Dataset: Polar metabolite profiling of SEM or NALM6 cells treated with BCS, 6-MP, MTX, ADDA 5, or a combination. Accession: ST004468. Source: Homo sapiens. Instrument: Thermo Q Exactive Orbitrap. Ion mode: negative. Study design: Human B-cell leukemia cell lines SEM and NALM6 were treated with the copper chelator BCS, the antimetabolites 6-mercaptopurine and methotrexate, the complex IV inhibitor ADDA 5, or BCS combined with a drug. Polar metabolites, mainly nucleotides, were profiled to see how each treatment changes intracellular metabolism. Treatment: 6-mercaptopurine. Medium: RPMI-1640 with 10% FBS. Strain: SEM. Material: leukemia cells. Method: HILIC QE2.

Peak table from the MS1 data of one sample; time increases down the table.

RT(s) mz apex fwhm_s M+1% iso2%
385 307.125 2.0e5 4 - -
385 165.042 1.6e6 34 - -
385 408.047 6.2e5 30 - -
385 761.970 5.5e5 38 - -
385 127.005 4.8e5 33 - -
385 834.905 3.0e5 25 - -
385 798.945 2.1e5 6 - -
385 394.885 1.7e5 4 - -
385 321.047 1.6e5 15 - -
385 394.909 1.6e5 8 - -
385 125.004 1.5e5 6 - -
386 234.034 5.3e5 20 - -
386 395.015 3.5e5 9 - -
386 538.013 3.3e5 35 - -
386 154.982 3.2e5 37 - -
386 131.025 2.7e5 6 - -
386 608.977 2.2e5 44 - -
386 228.007 2.1e5 3 - -
386 153.948 1.9e5 6 - -
388 352.016 4.1e5 53 - -
388 84.332 3.9e5 9 - -
388 401.058 3.6e5 19 - -
388 113.993 2.7e5 13 - -
388 141.021 1.9e5 9 - -
388 230.068 1.7e5 4 - -
388 228.001 1.6e5 6 - -
388 275.996 1.6e5 10 - -
388 256.974 1.5e5 9 - -
388 133.016 1.4e5 22 - -
388 422.004 1.4e5 19 - -
389 244.008 1.4e5 10 - -
389 229.959 2.5e5 4 - -
389 257.874 2.3e5 11 - -
389 248.002 2.1e5 10 - -
389 226.019 1.8e5 13 - -
389 366.971 1.3e5 3 - -
390 395.175 7.0e5 11 - -
390 408.059 2.5e5 12 - -
390 258.092 2.5e5 11 - -
390 425.004 2.0e5 12 - -
